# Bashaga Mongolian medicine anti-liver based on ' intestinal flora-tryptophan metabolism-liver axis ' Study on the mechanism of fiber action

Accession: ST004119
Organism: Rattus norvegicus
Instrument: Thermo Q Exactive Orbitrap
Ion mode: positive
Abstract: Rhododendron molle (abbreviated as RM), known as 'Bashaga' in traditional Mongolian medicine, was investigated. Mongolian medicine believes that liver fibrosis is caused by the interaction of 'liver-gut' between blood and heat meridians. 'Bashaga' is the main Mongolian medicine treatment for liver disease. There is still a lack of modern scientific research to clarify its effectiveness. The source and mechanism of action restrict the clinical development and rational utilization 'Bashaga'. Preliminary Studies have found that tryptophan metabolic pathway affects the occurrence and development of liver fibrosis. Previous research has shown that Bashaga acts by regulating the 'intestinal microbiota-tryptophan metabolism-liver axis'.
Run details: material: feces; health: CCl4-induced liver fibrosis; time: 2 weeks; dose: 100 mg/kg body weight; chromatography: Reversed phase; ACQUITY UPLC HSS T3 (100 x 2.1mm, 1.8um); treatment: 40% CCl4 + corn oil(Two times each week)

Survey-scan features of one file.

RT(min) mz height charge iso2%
9.46 331.2626 8.4e5 - -
9.46 313.2522 7.9e5 - -
9.46 585.4721 6.2e5 - -
9.46 327.2680 5.6e5 - -
9.46 468.3822 4.3e5 - -
9.46 500.3788 3.5e5 - -
9.46 514.3579 3.0e5 - -
9.46 517.3332 2.8e5 - -
9.46 130.1641 2.6e5 - -
9.46 559.3959 2.4e5 - -
9.46 465.1646 2.1e5 - -
9.49 529.3819 9.9e5 2 -
9.49 412.2575 7.0e5 - -
9.49 112.5200 5.6e5 - -
9.53 365.2684 2.0e6 - -
9.53 468.3530 1.9e6 1 -
9.53 507.3690 1.2e6 2 -
9.53 295.2629 7.8e5 1 -
9.53 371.3269 6.6e5 - -
9.53 509.8467 4.5e5 - -
9.53 314.2687 4.3e5 - -
9.53 354.3184 3.4e5 - -
9.53 130.1539 2.7e5 - -
9.56 241.2525 1.1e6 - -
9.56 485.8575 8.2e5 2 -
9.56 429.3734 6.0e5 - -
9.56 487.8332 4.9e5 - -
9.56 415.3573 3.9e5 - -
9.56 513.3183 3.0e5 - -
9.56 403.2835 2.8e5 - -
9.56 130.1638 2.8e5 - -
9.56 359.2014 2.5e5 - -
9.56 514.3218 2.5e5 - -
9.56 424.2580 2.0e5 - -
9.56 447.3830 2.0e5 - -
9.56 717.3947 1.9e5 - -
9.60 310.2738 1.5e6 - -
9.60 433.3674 1.2e6 - -
9.60 697.5214 9.9e5 - -
9.60 593.3321 7.8e5 1 -
9.60 355.2816 6.9e5 - -
9.60 454.8290 5.8e5 - -
9.60 592.3222 4.4e5 - -
9.60 473.3256 3.8e5 - -
9.60 425.3049 3.5e5 - -
9.60 476.8425 3.3e5 - -
9.60 473.3082 3.1e5 - -
9.60 282.2790 2.6e5 - -
9.60 496.3469 2.4e5 - -
9.60 303.2316 2.3e5 - -
9.60 528.3167 2.0e5 - -
9.64 359.2942 2.7e6 - -
9.64 424.3267 2.4e6 - -
9.64 277.2161 2.3e6 1 -
9.64 463.3421 2.2e6 2 -
9.64 457.3673 2.0e6 1 -
9.64 369.3514 1.3e6 - -
9.64 343.2217 1.3e6 - -
9.64 398.1994 1.2e6 - -
9.64 514.2750 1.0e6 1 -
9.64 394.2035 9.6e5 - -
9.64 235.2419 8.9e5 - -
9.64 465.8205 8.7e5 - -
9.64 429.2819 8.5e5 - -
9.64 339.2681 7.6e5 - -
9.64 179.1431 6.3e5 - -
9.64 389.3049 5.9e5 - -
9.64 111.1172 5.0e5 - -
9.64 151.1118 4.8e5 - -
9.64 429.2980 4.7e5 - -
9.64 125.1327 4.5e5 - -
9.64 211.1693 2.9e5 - -
9.67 441.3293 2.2e6 2 -
9.67 471.3467 1.6e6 1 -
9.67 443.8072 8.1e5 2 -
9.67 432.8161 7.5e5 - -
9.67 864.6236 7.2e5 1 -
9.67 546.3527 6.1e5 - -
9.67 519.4042 4.0e5 - -
9.67 165.1275 3.7e5 - -
9.67 363.2891 3.3e5 - -
9.71 380.3005 2.0e6 1 -
9.71 820.5979 2.0e6 1 -
9.71 417.3363 1.4e6 1 -
9.71 344.3157 1.1e6 - -
9.71 385.2557 8.6e5 - -
9.71 345.2036 5.4e5 - -
9.71 530.3642 4.8e5 - -
9.71 410.8032 4.5e5 - -
9.71 471.3093 3.8e5 - -
9.71 267.2682 3.7e5 - -
9.71 465.3124 2.8e5 - -
9.74 468.3791 1.5e6 - -
9.74 490.3599 1.3e6 - -
9.74 427.3206 1.1e6 - -
9.74 421.7938 8.1e5 - -
9.74 419.3159 6.6e5 - -
9.74 341.3049 5.7e5 - -
9.74 464.3730 4.8e5 - -
9.74 249.2576 4.5e5 - -
9.74 509.3837 2.7e5 - -
9.78 355.2816 1.3e6 - -
9.78 300.2896 8.3e5 - -
9.78 467.3134 8.2e5 - -
9.78 781.5267 6.2e5 - -
9.78 484.3516 5.1e5 - -
9.78 358.2948 4.9e5 - -
9.78 542.3633 4.6e5 - -
9.78 255.2105 4.0e5 - -
9.78 367.3357 3.9e5 - -
9.78 443.1828 1.9e5 - -
9.82 219.1743 2.6e6 - -
9.82 189.1638 2.6e6 - -
9.82 207.1743 2.6e6 - -
9.82 247.2055 2.5e6 - -
9.82 177.1638 2.5e6 - -
9.82 439.3568 2.4e6 1 -
9.82 233.1899 2.4e6 - -
9.82 411.3619 2.1e6 1 -
9.82 459.3448 2.0e6 - -
9.82 365.3200 1.6e6 1 -
9.82 215.1793 1.6e6 - -
9.82 195.1744 1.6e6 - -
9.82 482.3971 1.5e6 1 -
9.82 245.1898 1.5e6 - -
9.82 201.1637 1.5e6 - -
9.82 175.1482 1.4e6 - -
9.82 149.1325 1.4e6 - -
9.82 393.3148 1.4e6 - -
9.82 163.1481 1.4e6 - -
9.82 191.1794 1.3e6 - -
9.82 229.1949 1.2e6 - -
9.82 133.1012 1.2e6 - -
9.82 336.2741 1.2e6 - -
9.82 205.1587 1.1e6 - -
9.82 135.1169 1.1e6 - -
9.82 161.1324 1.0e6 - -
9.82 147.1168 9.9e5 - -
9.82 737.5011 9.7e5 1 -
9.82 109.1016 9.4e5 - -
9.82 187.1482 9.1e5 - -
9.82 315.2681 8.9e5 - -
9.82 341.2297 8.6e5 - -
9.82 319.2475 8.5e5 - -
9.82 119.0858 7.8e5 - -
9.82 159.1169 7.5e5 - -
9.82 193.1588 6.9e5 - -
9.82 257.2262 6.8e5 - -
9.82 631.4535 6.5e5 - -
9.82 145.1012 6.1e5 - -
9.82 285.2210 6.0e5 - -
9.82 273.2210 5.8e5 - -
9.82 173.1326 5.5e5 - -
9.82 243.2106 5.4e5 - -
9.82 231.1744 5.3e5 - -
9.82 479.2762 5.0e5 - -
9.82 629.4380 5.0e5 - -
9.82 235.2056 4.9e5 - -
9.82 257.1897 4.9e5 - -
9.82 261.2212 4.7e5 - -
9.82 661.4639 4.7e5 - -
9.82 259.2055 4.7e5 - -
9.82 111.0808 3.8e5 - -
9.82 653.5322 3.7e5 - -
9.82 241.1950 3.6e5 - -
9.82 459.3827 3.5e5 - -
9.82 269.2263 3.2e5 - -
9.82 283.2420 3.1e5 - -
9.82 341.2847 3.0e5 - -
9.82 179.1795 3.0e5 - -
9.82 201.2347 2.9e5 - -
9.82 782.5669 2.8e5 - -
9.82 311.2730 2.5e5 - -
9.85 501.3552 2.5e6 - -
9.85 693.4732 9.3e5 - -
9.85 406.3311 8.5e5 - -
9.85 461.3624 7.7e5 1 -
9.85 340.2845 6.6e5 - -
9.85 121.1014 5.8e5 - -
9.85 403.2460 3.9e5 - -
9.85 671.4938 3.9e5 - -
9.85 130.1541 3.4e5 - -
9.85 259.2419 2.6e5 - -
9.85 223.1693 2.4e5 - -
9.89 419.3517 1.2e6 - -
9.89 397.3101 1.1e6 - -
9.89 591.3155 8.9e5 - -
9.89 423.3256 6.2e5 - -
9.89 368.4249 3.2e5 - -
9.89 775.4367 3.0e5 - -
9.89 125.0962 2.7e5 - -
9.89 570.5451 2.0e5 - -
9.92 280.2633 2.5e6 1 -
9.92 409.3826 2.5e6 1 -
9.92 451.3178 1.9e6 1 -
9.92 504.3768 1.2e6 - -
9.92 649.4481 8.6e5 - -
9.92 702.4984 3.2e5 - -
9.92 242.2475 3.1e5 - -
9.96 423.2890 2.4e6 - -
